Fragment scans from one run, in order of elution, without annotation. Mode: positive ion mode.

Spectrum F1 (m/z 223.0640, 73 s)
strong (>30%): 164.9303
medium (5-30%): 91.0580 207.0326 209.0118 223.0636
weak (<5%): 62.9825 73.0476 133.0681 159.0632 164.9070 198.8797

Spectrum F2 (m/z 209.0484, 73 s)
strong (>30%): 58.3430 86.7201 91.7375 107.7533 119.3166 203.9395 209.0481

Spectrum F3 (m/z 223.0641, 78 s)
strong (>30%): 164.9305
medium (5-30%): 91.0578 207.0340 209.0120 223.0641
weak (<5%): 51.9914 62.9824 69.0467 73.0478 127.0321 174.8394 176.9880

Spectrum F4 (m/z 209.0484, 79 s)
strong (>30%): 55.7680 57.1724 105.3844 203.9383

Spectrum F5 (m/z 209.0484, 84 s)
strong (>30%): 203.9394
medium (5-30%): 65.8906 185.9256

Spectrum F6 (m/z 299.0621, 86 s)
strong (>30%): 299.0619
medium (5-30%): 91.0578 220.2030 220.2290 266.9990 281.0522 283.0310
weak (<5%): 66.8976 73.0473 131.0572 144.0476 220.0057 256.8971 285.0281

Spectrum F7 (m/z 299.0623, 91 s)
strong (>30%): 299.0620
medium (5-30%): 220.2023 220.2283 267.0003 281.0522 283.0306 285.0287
weak (<5%): 54.0138 73.0476 91.0580 125.1462 208.2416

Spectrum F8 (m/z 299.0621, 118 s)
strong (>30%): 299.0621
medium (5-30%): 91.0581 220.2274 256.8994 283.0297 285.0286
weak (<5%): 73.0474 75.0829 139.8398 139.8522 266.9985 281.0524

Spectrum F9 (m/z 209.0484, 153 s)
strong (>30%): 203.9382
medium (5-30%): 116.9063 123.0234 135.0233 173.0394 185.9277

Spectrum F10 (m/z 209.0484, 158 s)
strong (>30%): 203.9386
medium (5-30%): 78.9219 135.0238 185.9278

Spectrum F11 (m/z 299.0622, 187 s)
strong (>30%): 299.0619
medium (5-30%): 91.0576 220.2297 267.0008 281.0511 283.0298 285.0293
weak (<5%): 73.0475 85.0827 220.2051 234.2669 242.2812 244.9506

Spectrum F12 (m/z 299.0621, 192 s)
strong (>30%): 299.0620
medium (5-30%): 91.0579 220.2278 281.0522 283.0305 285.0282
weak (<5%): 247.2334 266.9984 283.3555

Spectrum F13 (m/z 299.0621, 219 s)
strong (>30%): 299.0619
medium (5-30%): 220.2264 283.0301 285.0279
weak (<5%): 53.9316 73.0476 91.0578 133.9574 266.9979 281.0511

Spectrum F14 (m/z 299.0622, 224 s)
strong (>30%): 299.0620
medium (5-30%): 220.2293 281.0525 283.0297 285.0278
weak (<5%): 91.0579 266.9988 270.7118

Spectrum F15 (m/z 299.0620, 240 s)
strong (>30%): 299.0621
medium (5-30%): 220.2213 281.0504 283.0288 285.0263
weak (<5%): 62.9855 91.0579 256.8989

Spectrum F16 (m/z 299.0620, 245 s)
strong (>30%): 299.0619
medium (5-30%): 220.2272 267.0010 268.9959 283.0296 285.0302
weak (<5%): 91.0580 118.8576 281.0545

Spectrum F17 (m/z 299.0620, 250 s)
strong (>30%): 299.0623
medium (5-30%): 91.0583 220.2122 281.0531 283.0309 285.0302
weak (<5%): 89.9432 199.1735 260.1476

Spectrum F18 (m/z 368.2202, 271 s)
strong (>30%): 74.0971 113.0965
medium (5-30%): 57.0705 219.1837

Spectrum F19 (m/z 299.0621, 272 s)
strong (>30%): 299.0618
medium (5-30%): 91.0575 220.2196 266.9981 281.0538 283.0304
weak (<5%): 73.9970

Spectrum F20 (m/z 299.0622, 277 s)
strong (>30%): 299.0621
medium (5-30%): 91.0578 220.2287 283.0298 285.0285
weak (<5%): 66.8850 95.9123 168.1073 267.0018 281.0533 284.2523

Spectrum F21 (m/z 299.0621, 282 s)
strong (>30%): 299.0623
medium (5-30%): 73.0474 220.2101 266.9992 283.0306 285.0276
weak (<5%): 217.7869

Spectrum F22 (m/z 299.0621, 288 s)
strong (>30%): 299.0621
medium (5-30%): 220.2189 281.0516 283.0310 285.0286
weak (<5%): 91.0582

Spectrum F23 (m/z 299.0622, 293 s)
strong (>30%): 299.0619
medium (5-30%): 91.0577 220.2309 266.9977 281.0540 283.0295 285.0279
weak (<5%): 52.0607 136.8304 164.0670 232.1837 246.0028

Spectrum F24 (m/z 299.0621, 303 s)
strong (>30%): 299.0618
medium (5-30%): 220.2204 264.1557 283.0304 285.0298
weak (<5%): 81.1114 137.0389 256.8976

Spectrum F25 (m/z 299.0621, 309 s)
strong (>30%): 299.0621
medium (5-30%): 91.0576 220.2062 220.2304 266.9985 281.0516 283.0301 285.0274
weak (<5%): 89.9459 250.2959

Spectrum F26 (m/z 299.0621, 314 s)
strong (>30%): 299.0622
medium (5-30%): 73.0473 91.0577 179.0233 220.2254 281.0514 283.0322 285.0288
weak (<5%): 75.0174

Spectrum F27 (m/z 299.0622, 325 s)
strong (>30%): 299.0618
medium (5-30%): 73.0472 77.0424 212.2212 220.2070 257.1878 266.9978 281.0515 283.0316 285.0252
weak (<5%): 83.8673 91.0575

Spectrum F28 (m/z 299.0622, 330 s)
strong (>30%): 299.0618
medium (5-30%): 220.2028 220.2290 266.9973 281.0544 283.0296 285.0282
weak (<5%): 91.0585

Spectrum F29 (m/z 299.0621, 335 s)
strong (>30%): 299.0617
medium (5-30%): 95.1177 220.2114 266.9984 281.0528 283.0303 285.0296 287.3166

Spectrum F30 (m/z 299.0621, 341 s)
strong (>30%): 299.0621
medium (5-30%): 220.2286 281.0518 283.0312 285.0296
weak (<5%): 97.8575 98.8533 107.0319 112.0645 237.1488

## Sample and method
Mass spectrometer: Q Exactive HF
Preparation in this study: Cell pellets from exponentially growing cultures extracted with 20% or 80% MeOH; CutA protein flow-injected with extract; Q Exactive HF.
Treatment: CutA protein flow injection
Medium: LB
Run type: medium control
Extract: 80% methanol
Study: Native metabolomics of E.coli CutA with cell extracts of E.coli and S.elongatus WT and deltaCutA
